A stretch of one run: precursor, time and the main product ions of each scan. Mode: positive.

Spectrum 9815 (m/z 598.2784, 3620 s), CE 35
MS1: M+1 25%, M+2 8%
{"mzs": [580.4107, 566.3999, 451.3356, 548.3677, 419.2682, 565.3267, 579.6550, 469.3078, 273.0935, 523.4134, 305.2953, 325.4042, 505.4559, 473.2695], "intensities": [9999, 5458, 4658, 2394, 2055, 1297, 895, 458, 414, 406, 379, 350, 293, 286]}

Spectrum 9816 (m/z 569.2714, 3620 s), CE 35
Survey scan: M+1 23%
{"mzs": [550.2661, 421.2861, 551.3769, 243.1463, 422.3986, 439.1028, 475.3483, 372.2683, 203.0225, 493.1880, 244.2957, 533.3920, 476.2338, 532.6162], "intensities": [9999, 3232, 2734, 1798, 610, 582, 539, 422, 370, 286, 268, 247, 242, 212]}

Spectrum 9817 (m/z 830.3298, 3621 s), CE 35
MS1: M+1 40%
{"mzs": [798.3503, 669.4851, 701.3549, 651.4020, 797.4280, 668.8381, 700.3064, 683.3777, 780.3760, 812.3016, 594.2851, 665.4762, 723.3480, 660.2787], "intensities": [9999, 5331, 1948, 1728, 1413, 1344, 1243, 894, 771, 550, 442, 440, 357, 339]}

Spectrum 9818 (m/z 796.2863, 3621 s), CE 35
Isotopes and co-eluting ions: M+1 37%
{"mzs": [667.2674, 649.4456, 592.3096, 778.4069, 574.2156, 721.3804, 375.2205, 564.4036, 436.3645, 504.3362, 777.5850, 299.9658, 575.2984, 523.3388], "intensities": [9999, 5112, 3913, 1659, 1570, 1485, 778, 624, 587, 569, 547, 445, 410, 379]}

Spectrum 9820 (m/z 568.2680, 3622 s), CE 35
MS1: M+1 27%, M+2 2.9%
{"mzs": [550.2919, 551.2947, 421.2581, 243.1771, 475.3951, 422.3631, 372.2987, 439.3563, 203.0975, 244.2409, 533.2656], "intensities": [9999, 2751, 2676, 2081, 648, 623, 481, 396, 366, 332, 276]}

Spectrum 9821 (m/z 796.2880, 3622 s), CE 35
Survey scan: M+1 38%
{"mzs": [667.2645, 592.3389, 649.3741, 778.3165, 721.4100, 574.2749, 375.1722, 564.2672, 300.0657, 575.3406, 648.7117, 504.1599, 523.3876, 246.1164], "intensities": [9999, 4697, 4467, 2308, 1507, 962, 891, 781, 644, 507, 424, 365, 349, 313]}

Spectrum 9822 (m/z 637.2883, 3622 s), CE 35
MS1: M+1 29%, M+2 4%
{"mzs": [620.3314, 491.3052, 473.3336, 621.4066, 474.3151, 492.3264, 490.2958, 216.0552, 472.3353, 405.3085, 345.2954, 199.0176, 250.0618, 576.4565], "intensities": [9999, 6059, 4419, 3095, 2739, 2732, 1587, 1297, 1048, 1034, 971, 644, 626, 625]}

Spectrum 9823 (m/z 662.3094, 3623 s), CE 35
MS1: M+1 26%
{"mzs": [533.2973, 587.4149, 515.3903, 644.5018, 387.2833, 305.0428, 458.2374, 327.1722, 274.1832, 629.2729, 618.5204, 389.3945, 331.2664, 413.2347], "intensities": [9999, 3545, 1994, 1377, 1263, 577, 554, 519, 444, 425, 415, 406, 342, 300]}

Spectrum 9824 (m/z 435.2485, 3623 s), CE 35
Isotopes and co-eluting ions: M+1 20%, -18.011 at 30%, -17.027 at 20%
{"mzs": [417.2779, 306.2828, 418.3502, 288.2340, 269.1576, 375.2095, 290.2159, 332.2854, 319.2998, 289.1987, 407.3077, 171.1246, 376.2472], "intensities": [9999, 1101, 1077, 1022, 772, 401, 307, 279, 272, 270, 223, 220, 206]}

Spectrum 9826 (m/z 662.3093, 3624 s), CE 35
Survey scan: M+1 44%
{"mzs": [533.3738, 587.5593, 515.3073, 644.5017, 387.2875, 331.2744, 458.1130, 562.3057, 305.1768, 586.9056, 389.4228, 618.6168, 402.3600, 413.2748], "intensities": [9999, 2245, 1245, 1194, 1186, 759, 624, 528, 469, 446, 420, 390, 334, 282]}

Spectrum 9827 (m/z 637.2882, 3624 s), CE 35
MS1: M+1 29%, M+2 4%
{"mzs": [620.3737, 491.3446, 473.3881, 621.4276, 474.3267, 492.3118, 216.0259, 490.2543, 472.4191, 405.3598, 345.2462, 199.0999, 317.2401, 576.3986], "intensities": [9999, 6279, 4389, 2488, 2478, 2456, 1295, 1157, 1097, 943, 806, 744, 650, 640]}

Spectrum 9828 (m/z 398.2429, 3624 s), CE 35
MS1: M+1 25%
{"mzs": [352.3493, 353.3590, 307.3269, 354.3432, 337.3579, 308.3316, 355.4373], "intensities": [9999, 2446, 1317, 925, 345, 341, 234]}

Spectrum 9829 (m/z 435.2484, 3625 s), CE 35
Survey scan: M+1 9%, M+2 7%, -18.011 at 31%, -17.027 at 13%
{"mzs": [417.2906, 306.3115, 269.0515, 418.3084, 288.1780, 375.3188, 289.2724, 332.2583, 171.1085, 319.2879, 343.1106], "intensities": [9999, 1133, 940, 729, 676, 436, 282, 238, 232, 222, 214]}

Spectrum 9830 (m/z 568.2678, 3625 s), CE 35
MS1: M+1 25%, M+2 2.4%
{"mzs": [552.3629, 551.5888, 423.3737, 243.1333, 422.4211, 477.4305, 245.2906, 244.2174, 421.2885, 550.6422, 372.2558, 374.3378, 405.4105, 535.5432], "intensities": [9999, 2261, 1965, 1528, 739, 642, 512, 452, 354, 347, 321, 278, 272, 260]}

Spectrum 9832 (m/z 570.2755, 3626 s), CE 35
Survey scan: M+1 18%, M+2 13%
{"mzs": [552.3399, 551.3866, 423.3564, 243.1374, 422.2933, 244.1854, 477.2251, 421.2535, 245.1847, 373.2473, 374.3089, 476.2708, 535.3381, 372.3160], "intensities": [9999, 3584, 2168, 1634, 866, 815, 675, 392, 353, 317, 303, 298, 273, 248]}

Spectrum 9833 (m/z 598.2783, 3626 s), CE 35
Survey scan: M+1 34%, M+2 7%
{"mzs": [580.3630, 566.3282, 451.3013, 581.3533, 548.2746, 419.2516, 567.3463, 452.3929, 420.2501, 549.3224, 469.3194, 505.2568, 473.2455, 241.1932], "intensities": [9999, 5995, 4440, 3210, 2636, 2439, 1615, 1382, 768, 746, 660, 422, 382, 379]}

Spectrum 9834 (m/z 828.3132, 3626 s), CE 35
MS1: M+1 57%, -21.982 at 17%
{"mzs": [699.3731, 667.3129, 796.3963, 624.1909, 592.3828, 681.3935, 810.4602, 574.1800, 721.2791, 649.2950, 753.3369, 778.6287, 557.1957, 481.9188], "intensities": [9999, 5317, 5161, 2524, 1857, 1076, 936, 791, 705, 568, 563, 438, 387, 375]}

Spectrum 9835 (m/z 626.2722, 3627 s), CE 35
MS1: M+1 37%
{"mzs": [479.2467, 497.3025, 419.3339, 551.4091, 608.4461, 274.1201, 566.3568, 607.3058, 461.3957, 394.2756, 401.4471, 308.1534, 376.2265], "intensities": [9999, 2428, 1947, 1351, 653, 626, 440, 387, 363, 330, 322, 290, 284]}

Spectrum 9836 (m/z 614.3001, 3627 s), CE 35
{"mzs": [596.4305, 467.3760, 564.3102, 595.5112, 485.3682, 582.4308, 484.4975, 581.4254, 435.3752, 604.8604, 539.2008, 449.3994, 577.7597, 587.0931], "intensities": [9999, 5961, 5869, 3637, 1843, 1723, 843, 842, 690, 568, 469, 438, 409, 385]}

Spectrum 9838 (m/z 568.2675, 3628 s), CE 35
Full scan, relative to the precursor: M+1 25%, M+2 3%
{"mzs": [550.2897, 243.2104, 421.2735, 475.3626, 372.3482, 533.3669, 203.1469], "intensities": [9999, 2252, 1913, 701, 544, 283, 247]}

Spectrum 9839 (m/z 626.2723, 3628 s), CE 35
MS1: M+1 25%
{"mzs": [479.2221, 497.3427, 419.2737, 551.4504, 608.3917, 274.1481, 566.3876, 401.2657, 394.2480, 607.3323, 609.3795, 376.2593], "intensities": [9999, 2429, 1866, 1223, 663, 450, 445, 284, 277, 244, 243, 233]}

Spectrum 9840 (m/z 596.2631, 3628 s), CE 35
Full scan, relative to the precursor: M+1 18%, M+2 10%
{"mzs": [564.3441, 467.2859, 578.3782, 577.3158, 449.3373, 435.4417, 521.3458, 434.8178, 587.7969, 489.4969, 321.1539, 560.4149, 418.2932, 546.3712], "intensities": [9999, 2881, 1909, 1014, 975, 869, 675, 254, 250, 242, 218, 210, 208, 206]}

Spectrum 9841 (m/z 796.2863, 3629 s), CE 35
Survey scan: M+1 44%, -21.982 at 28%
{"mzs": [667.3337, 649.3543, 592.2828, 668.4154, 650.3746, 574.3204, 593.3825, 721.2353, 778.5324, 564.3658, 575.2147, 469.2210, 375.0447, 546.3519], "intensities": [9999, 7695, 4917, 3842, 3764, 1882, 1727, 1594, 1286, 1225, 937, 712, 690, 689]}

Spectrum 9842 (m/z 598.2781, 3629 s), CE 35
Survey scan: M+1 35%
{"mzs": [580.3401, 566.2687, 451.3218, 581.3981, 548.2330, 419.2300, 567.3854, 452.3978, 549.4086, 469.1738, 420.2795, 325.2385, 505.4373, 273.1735], "intensities": [9999, 5756, 4462, 4099, 2272, 2088, 1737, 1598, 892, 853, 775, 469, 453, 445]}

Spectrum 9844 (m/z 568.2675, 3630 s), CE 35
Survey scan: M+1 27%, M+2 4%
{"mzs": [550.2382, 421.2241, 243.1542, 475.2796, 372.2908, 533.3201, 203.0605], "intensities": [9999, 2107, 2077, 656, 496, 316, 268]}

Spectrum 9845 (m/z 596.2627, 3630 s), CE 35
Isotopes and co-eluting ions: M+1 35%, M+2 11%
{"mzs": [564.2475, 467.3491, 578.4532, 577.5579, 449.2166, 435.2957, 521.4260, 417.3076, 546.2198, 586.5703, 579.3950, 560.6040, 455.4756], "intensities": [9999, 2358, 2047, 1437, 1178, 814, 699, 464, 326, 245, 229, 225, 217]}

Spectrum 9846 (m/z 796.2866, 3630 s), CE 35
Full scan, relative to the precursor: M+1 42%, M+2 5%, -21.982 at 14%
{"mzs": [667.2932, 649.3582, 592.2997, 668.3616, 650.3392, 574.2565, 593.3260, 564.3806, 721.3898, 575.2762, 778.3774, 451.3316, 546.3503, 779.4433], "intensities": [9999, 7729, 4262, 3772, 3703, 2553, 2176, 1476, 1346, 1160, 862, 739, 671, 666]}

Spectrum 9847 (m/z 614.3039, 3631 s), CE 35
{"mzs": [596.3514, 564.3221, 467.2367, 485.2634, 595.5096, 453.3765, 435.2830, 581.4628, 582.3511, 382.2961, 539.3451, 490.6917, 257.2010, 554.6414], "intensities": [9999, 5024, 4838, 3054, 2317, 1076, 1059, 1007, 972, 862, 718, 561, 485, 385]}

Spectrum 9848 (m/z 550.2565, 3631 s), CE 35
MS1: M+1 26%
{"mzs": [372.3257, 243.2683, 421.2932, 475.3867, 533.3690, 532.3623, 403.2601, 420.6780, 506.4031, 531.7011, 203.0467, 404.2596, 439.3892, 474.6585], "intensities": [9999, 6703, 5776, 4228, 3645, 3506, 2373, 1120, 884, 751, 713, 617, 613, 592]}

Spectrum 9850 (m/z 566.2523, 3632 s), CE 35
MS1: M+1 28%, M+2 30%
{"mzs": [548.3149, 419.2001, 436.2926, 437.3152, 547.7073, 490.3152, 491.4163, 388.4072, 473.3879, 320.0564, 271.0613, 401.2120, 272.1215, 435.3007], "intensities": [9999, 1827, 1395, 1352, 1015, 547, 488, 477, 475, 474, 436, 389, 373, 333]}

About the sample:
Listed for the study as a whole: Petroselinum crispum, blank sample
MS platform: LTQ-FT (Thermo Fisher Scientific)
Sample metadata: cultivar: Paramount; organism: Petroselinum crispum; tissue: root
Dataset: LC-MS analysis of parsley
